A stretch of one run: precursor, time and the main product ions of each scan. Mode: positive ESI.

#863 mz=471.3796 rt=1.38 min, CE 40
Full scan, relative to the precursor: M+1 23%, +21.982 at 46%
++++ (>70%) at m/z 67.055 81.071 95.087.
+++ (30-70%) at m/z 58.014 79.055 93.071 97.066 102.128 107.087 301.800 351.784 428.011.
++ (10-30%) at m/z 156.961 238.814 359.718 464.385.

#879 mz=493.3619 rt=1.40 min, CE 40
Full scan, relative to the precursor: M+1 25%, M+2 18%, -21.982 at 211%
++++ (>70%) at m/z 184.074 250.179 301.793.
+++ (30-70%) at m/z 419.361.

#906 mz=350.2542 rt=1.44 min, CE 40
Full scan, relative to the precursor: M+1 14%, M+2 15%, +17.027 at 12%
++++ (>70%) at m/z 105.074 133.105 171.120.
+++ (30-70%) at m/z 350.256.
++ (10-30%) at m/z 87.063 107.053 109.032 137.912 143.089 156.120 218.157 227.136 301.808.

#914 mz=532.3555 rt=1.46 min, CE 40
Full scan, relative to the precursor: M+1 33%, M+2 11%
++++ (>70%) at m/z 263.048 319.110 375.172 487.294.
+++ (30-70%) at m/z 57.071 301.804 431.234 532.356.
++ (10-30%) at m/z 53.911 76.108 107.928 116.896 134.914 139.883 143.953.

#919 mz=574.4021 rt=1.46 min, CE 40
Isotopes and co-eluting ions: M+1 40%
++++ (>70%) at m/z 88.113.
+ (<10%) at m/z 301.801.

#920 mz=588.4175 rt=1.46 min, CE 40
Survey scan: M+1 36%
++++ (>70%) at m/z 102.128.
+ (<10%) at m/z 60.082 85.102 301.780.

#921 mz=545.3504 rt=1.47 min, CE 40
++++ (>70%) at m/z 59.061.
+ (<10%) at m/z 86.097.

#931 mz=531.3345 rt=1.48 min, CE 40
++++ (>70%) at m/z 59.028 184.073 531.335.
+++ (30-70%) at m/z 100.074 263.047 286.115 301.780 318.859 478.097 522.634.

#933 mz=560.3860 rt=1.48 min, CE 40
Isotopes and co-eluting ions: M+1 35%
++++ (>70%) at m/z 74.097.
+ (<10%) at m/z 57.071 301.796 560.390.

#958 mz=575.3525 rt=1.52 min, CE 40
++++ (>70%) at m/z 88.113.
++ (10-30%) at m/z 89.116 184.074.
+ (<10%) at m/z 71.086 86.097 125.000 185.077.

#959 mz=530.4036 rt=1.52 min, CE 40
++++ (>70%) at m/z 184.074.
++ (10-30%) at m/z 86.097 125.000 185.077.
+ (<10%) at m/z 60.082 87.101 104.108 126.004 156.000 301.774 319.109 335.105 431.231 530.400.

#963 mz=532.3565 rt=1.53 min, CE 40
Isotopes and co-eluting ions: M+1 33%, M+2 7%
++++ (>70%) at m/z 263.047 319.110 375.173 431.236.
+++ (30-70%) at m/z 57.071 487.298 532.355.
+ (<10%) at m/z 115.905 160.118 173.075 275.325 301.771 301.805 499.863.

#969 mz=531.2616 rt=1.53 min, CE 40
++++ (>70%) at m/z 531.261.
+ (<10%) at m/z 59.027 175.991 184.074 301.787 435.374 515.230 529.300.

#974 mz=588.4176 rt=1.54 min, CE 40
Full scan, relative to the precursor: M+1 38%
++++ (>70%) at m/z 102.128.
+ (<10%) at m/z 57.071 60.082 85.102.

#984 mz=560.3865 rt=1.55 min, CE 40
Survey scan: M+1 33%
++++ (>70%) at m/z 74.097.
+ (<10%) at m/z 57.071 301.773 301.808 560.388.

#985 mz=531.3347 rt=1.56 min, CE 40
++++ (>70%) at m/z 301.770 301.810.
+++ (30-70%) at m/z 59.028 341.695.

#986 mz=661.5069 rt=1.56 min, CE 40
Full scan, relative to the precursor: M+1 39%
++++ (>70%) at m/z 88.113.
+ (<10%) at m/z 74.097 102.128 301.780.

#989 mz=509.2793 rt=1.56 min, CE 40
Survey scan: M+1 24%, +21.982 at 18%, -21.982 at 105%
++++ (>70%) at m/z 509.280.
+ (<10%) at m/z 58.048 73.997 154.070 184.075 301.803 321.845 453.213.

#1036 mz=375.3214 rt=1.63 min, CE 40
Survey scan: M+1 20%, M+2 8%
++++ (>70%) at m/z 263.047.
+++ (30-70%) at m/z 55.973 57.071 78.915 86.021 91.985 301.797 319.110.

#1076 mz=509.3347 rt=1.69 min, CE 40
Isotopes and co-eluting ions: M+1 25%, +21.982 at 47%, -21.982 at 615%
++++ (>70%) at m/z 466.293.
++ (10-30%) at m/z 195.003 301.794 346.334 448.282.
+ (<10%) at m/z 83.086 120.967 447.429.

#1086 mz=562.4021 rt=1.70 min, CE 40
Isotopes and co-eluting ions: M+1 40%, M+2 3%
++++ (>70%) at m/z 88.113.
+ (<10%) at m/z 51.079 162.836 184.073 241.208 301.802 437.365.

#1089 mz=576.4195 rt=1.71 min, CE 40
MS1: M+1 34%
++++ (>70%) at m/z 102.128.
++ (10-30%) at m/z 184.074.
+ (<10%) at m/z 58.970 60.082 86.098 110.977 117.130 185.078 186.079 301.792 367.707.

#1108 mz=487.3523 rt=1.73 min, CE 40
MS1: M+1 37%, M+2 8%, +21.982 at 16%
++++ (>70%) at m/z 346.334.
+++ (30-70%) at m/z 62.061.
++ (10-30%) at m/z 57.071 85.932 220.987 301.780 375.175 431.234 478.441.

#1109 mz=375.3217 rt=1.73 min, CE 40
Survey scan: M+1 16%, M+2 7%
++++ (>70%) at m/z 301.781.
+++ (30-70%) at m/z 280.941 320.059 326.741.

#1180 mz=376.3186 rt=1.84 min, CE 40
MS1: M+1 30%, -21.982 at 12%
++++ (>70%) at m/z 376.320.
+ (<10%) at m/z 59.931 100.915 122.976 301.796 311.793 358.091.

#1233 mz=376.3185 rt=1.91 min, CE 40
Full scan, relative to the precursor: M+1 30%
++++ (>70%) at m/z 376.319.
++ (10-30%) at m/z 301.789.
+ (<10%) at m/z 283.147 344.849 345.908.

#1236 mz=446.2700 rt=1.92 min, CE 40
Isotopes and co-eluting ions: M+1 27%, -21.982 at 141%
++++ (>70%) at m/z 111.030.
+++ (30-70%) at m/z 173.013 174.020 446.272.
++ (10-30%) at m/z 301.803.
+ (<10%) at m/z 69.977 126.104 173.027 252.849 443.524.

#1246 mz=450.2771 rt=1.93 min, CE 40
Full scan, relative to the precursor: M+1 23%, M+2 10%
++++ (>70%) at m/z 88.113.
+ (<10%) at m/z 53.237 73.145 77.634 105.780 106.677 184.224 301.793.

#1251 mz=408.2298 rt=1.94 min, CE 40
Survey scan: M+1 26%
++++ (>70%) at m/z 251.047.
+++ (30-70%) at m/z 149.024.
++ (10-30%) at m/z 69.071 89.061 150.027 195.124.
+ (<10%) at m/z 57.071 200.995 211.070 301.799.

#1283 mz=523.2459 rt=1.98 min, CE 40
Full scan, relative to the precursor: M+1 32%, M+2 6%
++++ (>70%) at m/z 523.247.
++ (10-30%) at m/z 184.075 301.802.
+ (<10%) at m/z 67.908 81.971 85.921 138.184 380.674 383.295 442.500.

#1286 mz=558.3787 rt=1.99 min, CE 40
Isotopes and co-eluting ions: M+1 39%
++++ (>70%) at m/z 74.097.
++ (10-30%) at m/z 133.101.
+ (<10%) at m/z 57.071 100.014.

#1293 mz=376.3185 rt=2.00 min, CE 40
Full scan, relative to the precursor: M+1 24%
++++ (>70%) at m/z 376.319.
+ (<10%) at m/z 85.055 213.861 301.787 302.869 374.697.

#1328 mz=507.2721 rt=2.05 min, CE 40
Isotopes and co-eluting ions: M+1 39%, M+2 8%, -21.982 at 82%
++++ (>70%) at m/z 507.273.
++ (10-30%) at m/z 86.097 104.108 301.774 301.814.
+ (<10%) at m/z 180.802 227.101.

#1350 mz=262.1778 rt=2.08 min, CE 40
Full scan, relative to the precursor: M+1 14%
++++ (>70%) at m/z 262.179.
+ (<10%) at m/z 59.575 65.093 107.327 120.467.

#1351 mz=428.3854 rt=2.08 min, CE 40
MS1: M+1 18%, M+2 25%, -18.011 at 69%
++++ (>70%) at m/z 59.061.
++ (10-30%) at m/z 301.794.
+ (<10%) at m/z 71.470 106.028.

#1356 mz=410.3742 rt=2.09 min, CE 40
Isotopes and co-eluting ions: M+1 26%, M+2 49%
++++ (>70%) at m/z 59.061.
+ (<10%) at m/z 126.130 150.815 301.780.

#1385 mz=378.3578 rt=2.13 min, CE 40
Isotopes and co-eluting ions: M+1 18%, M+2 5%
++++ (>70%) at m/z 301.788.
+++ (30-70%) at m/z 57.071 188.122 204.965.

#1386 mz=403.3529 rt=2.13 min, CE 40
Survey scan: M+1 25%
++++ (>70%) at m/z 51.638 61.103 107.455 117.633 185.039 301.782 304.966.

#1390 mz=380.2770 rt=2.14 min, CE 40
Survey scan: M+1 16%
++++ (>70%) at m/z 89.061 195.123 250.178 301.798.
+++ (30-70%) at m/z 78.019 81.019 113.876 221.175.

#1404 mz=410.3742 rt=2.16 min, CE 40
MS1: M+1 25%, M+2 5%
++++ (>70%) at m/z 59.061.
++ (10-30%) at m/z 128.034 301.773.
+ (<10%) at m/z 88.956 126.039 285.283 301.812 302.199.

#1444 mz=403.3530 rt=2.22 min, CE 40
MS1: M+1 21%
++++ (>70%) at m/z 76.034 96.058 96.857 105.128 105.136 152.984 156.065 162.817 201.056 236.261 241.994 259.130 301.801 316.960 336.804 342.035 391.652 400.941.

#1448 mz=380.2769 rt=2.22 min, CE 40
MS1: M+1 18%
++++ (>70%) at m/z 81.019 89.061 94.027 193.145 195.124 222.145.
+++ (30-70%) at m/z 61.996 82.934 92.976 108.863 143.819 217.015 301.808.

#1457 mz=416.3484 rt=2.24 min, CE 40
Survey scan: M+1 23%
++++ (>70%) at m/z 59.061.
+++ (30-70%) at m/z 301.802.
++ (10-30%) at m/z 297.279.
+ (<10%) at m/z 66.880 90.128 123.889 187.002.

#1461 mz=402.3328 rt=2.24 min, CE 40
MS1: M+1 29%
++++ (>70%) at m/z 301.781.
+++ (30-70%) at m/z 171.200 209.908 309.318.

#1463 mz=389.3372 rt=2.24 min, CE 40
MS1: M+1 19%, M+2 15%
++++ (>70%) at m/z 50.007 81.071 155.041 174.840 301.782.
+++ (30-70%) at m/z 90.063.

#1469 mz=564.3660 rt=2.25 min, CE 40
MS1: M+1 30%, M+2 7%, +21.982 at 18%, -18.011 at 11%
++++ (>70%) at m/z 81.071 301.790 364.261.
+++ (30-70%) at m/z 55.055 89.061 109.066 183.102 266.285.

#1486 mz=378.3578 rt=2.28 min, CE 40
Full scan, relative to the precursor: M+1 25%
++++ (>70%) at m/z 301.793.
+++ (30-70%) at m/z 89.060 102.128 151.097.

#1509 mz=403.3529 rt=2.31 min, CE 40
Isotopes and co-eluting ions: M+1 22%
++++ (>70%) at m/z 301.785.
+++ (30-70%) at m/z 77.931 222.261 333.152 353.282 360.982 378.196.

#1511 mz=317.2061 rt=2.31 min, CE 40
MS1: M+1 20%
++++ (>70%) at m/z 317.207.
++ (10-30%) at m/z 301.794.
+ (<10%) at m/z 153.866 188.782.

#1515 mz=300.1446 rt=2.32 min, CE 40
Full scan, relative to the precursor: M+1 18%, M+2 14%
++++ (>70%) at m/z 300.145.
+++ (30-70%) at m/z 106.066.
++ (10-30%) at m/z 93.058.
+ (<10%) at m/z 282.134 282.281.

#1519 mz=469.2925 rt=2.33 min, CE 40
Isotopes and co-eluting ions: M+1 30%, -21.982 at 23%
++++ (>70%) at m/z 469.291.
++ (10-30%) at m/z 88.113 89.060 145.810 215.784 221.902 260.956 301.779 343.223 425.164.

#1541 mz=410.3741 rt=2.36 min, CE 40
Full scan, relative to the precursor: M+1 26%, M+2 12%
++++ (>70%) at m/z 59.061.
++ (10-30%) at m/z 301.779 301.816.
+ (<10%) at m/z 57.094 75.181 114.309 142.259 143.474 175.706 216.488.

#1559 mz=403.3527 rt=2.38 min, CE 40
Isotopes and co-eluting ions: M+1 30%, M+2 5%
++++ (>70%) at m/z 301.803.
+++ (30-70%) at m/z 56.949 65.670 68.849 74.182 187.179 208.655.

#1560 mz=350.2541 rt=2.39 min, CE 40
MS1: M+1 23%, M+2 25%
++++ (>70%) at m/z 105.074 133.105 171.120.
+++ (30-70%) at m/z 350.256.
++ (10-30%) at m/z 57.071 77.043 83.904 109.032 143.089 151.097 199.132 218.156 301.786.

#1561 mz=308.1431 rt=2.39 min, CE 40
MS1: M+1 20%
++++ (>70%) at m/z 308.144.
+ (<10%) at m/z 50.994 66.933 91.058 101.060 105.074 129.074 203.086 230.097 259.144 301.799.

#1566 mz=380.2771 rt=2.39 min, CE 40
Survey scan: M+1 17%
++++ (>70%) at m/z 81.019 89.060 222.147 301.812.
+++ (30-70%) at m/z 50.000 94.027 113.042 195.122 301.778.

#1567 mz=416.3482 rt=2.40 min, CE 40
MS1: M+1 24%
++++ (>70%) at m/z 59.061.
+ (<10%) at m/z 95.876 162.948 301.801.

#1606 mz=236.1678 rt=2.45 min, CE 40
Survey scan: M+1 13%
++++ (>70%) at m/z 104.071.
+++ (30-70%) at m/z 56.050 236.168.
++ (10-30%) at m/z 105.074 135.084 171.121.
+ (<10%) at m/z 133.105 159.037.

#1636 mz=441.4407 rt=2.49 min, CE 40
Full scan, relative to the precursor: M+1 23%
++++ (>70%) at m/z 88.113.
++ (10-30%) at m/z 112.113 301.804.
+ (<10%) at m/z 107.060.

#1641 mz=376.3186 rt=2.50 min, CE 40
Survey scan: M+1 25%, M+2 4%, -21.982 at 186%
++++ (>70%) at m/z 376.319.
+ (<10%) at m/z 53.937 85.962 301.782.

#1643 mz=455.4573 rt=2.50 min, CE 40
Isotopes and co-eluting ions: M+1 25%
++++ (>70%) at m/z 102.128.
+++ (30-70%) at m/z 301.795.
++ (10-30%) at m/z 56.968 75.043 145.857 155.975 336.886.

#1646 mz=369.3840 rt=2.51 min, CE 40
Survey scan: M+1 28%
++++ (>70%) at m/z 324.326 369.384.
+++ (30-70%) at m/z 301.806.
++ (10-30%) at m/z 61.908 71.086 80.949 154.811.

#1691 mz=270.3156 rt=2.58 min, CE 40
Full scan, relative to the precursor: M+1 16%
++++ (>70%) at m/z 270.316.
+++ (30-70%) at m/z 57.071.
++ (10-30%) at m/z 71.087.
+ (<10%) at m/z 85.102 140.113 232.238.

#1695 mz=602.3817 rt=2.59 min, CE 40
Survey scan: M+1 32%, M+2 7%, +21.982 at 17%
++++ (>70%) at m/z 239.128.
+++ (30-70%) at m/z 81.071 85.029 123.081 129.055 165.091.

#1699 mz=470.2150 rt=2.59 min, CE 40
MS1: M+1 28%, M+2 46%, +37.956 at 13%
++++ (>70%) at m/z 335.180.
+++ (30-70%) at m/z 470.217.
++ (10-30%) at m/z 166.923 198.047 198.948 199.055 301.791.
+ (<10%) at m/z 62.930 82.962 200.063 365.256 407.217.

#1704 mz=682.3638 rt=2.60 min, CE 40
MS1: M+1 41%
++++ (>70%) at m/z 301.798.
+++ (30-70%) at m/z 581.245 637.305.
++ (10-30%) at m/z 83.050 100.879 115.064 142.116 147.118 149.968 337.023 393.087 555.207.

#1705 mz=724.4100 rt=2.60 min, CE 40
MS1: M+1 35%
++++ (>70%) at m/z 88.113.
+ (<10%) at m/z 54.929 294.152 301.787.

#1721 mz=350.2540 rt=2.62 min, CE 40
++++ (>70%) at m/z 105.074 171.120.
+++ (30-70%) at m/z 133.105 301.797 350.254.
++ (10-30%) at m/z 50.949 56.051 60.087 72.088 75.011 107.053 113.060 115.094 135.085 143.089 218.155.

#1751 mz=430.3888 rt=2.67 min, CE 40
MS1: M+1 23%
++++ (>70%) at m/z 311.295.
+++ (30-70%) at m/z 430.389.
++ (10-30%) at m/z 57.071.
+ (<10%) at m/z 53.988 55.055 69.071 71.087 81.071 83.087 85.102 95.087 108.995 110.997 127.152 184.827 239.998.

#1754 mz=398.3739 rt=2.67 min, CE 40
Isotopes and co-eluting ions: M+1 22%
++++ (>70%) at m/z 301.789.
+++ (30-70%) at m/z 71.105 309.237.
++ (10-30%) at m/z 80.944.

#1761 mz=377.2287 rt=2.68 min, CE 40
++++ (>70%) at m/z 57.071 156.138.
++ (10-30%) at m/z 377.231.
+ (<10%) at m/z 89.061 100.077.

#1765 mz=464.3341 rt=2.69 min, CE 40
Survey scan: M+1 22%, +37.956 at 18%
++++ (>70%) at m/z 88.113.
+ (<10%) at m/z 212.912 251.935 301.779 301.812.

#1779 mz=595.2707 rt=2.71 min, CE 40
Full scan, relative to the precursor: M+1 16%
++++ (>70%) at m/z 449.240 510.292.
+++ (30-70%) at m/z 124.938 167.980 301.803.
++ (10-30%) at m/z 88.903 92.064 101.138 115.839 161.035 250.265 295.999 308.336 404.392 447.468.

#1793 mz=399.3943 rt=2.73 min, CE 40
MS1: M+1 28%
++++ (>70%) at m/z 57.071 69.071 81.071 83.087 95.086 301.802 319.300 336.326.
+++ (30-70%) at m/z 55.055 67.055 95.862 209.113.

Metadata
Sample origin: Homo sapiens
Acquired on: Thermo Q Exactive HF hybrid Orbitrap
Time: 4 days
Strain: A549
Treatment: mock infection (DMEM only)
Material: A549 cells
Study: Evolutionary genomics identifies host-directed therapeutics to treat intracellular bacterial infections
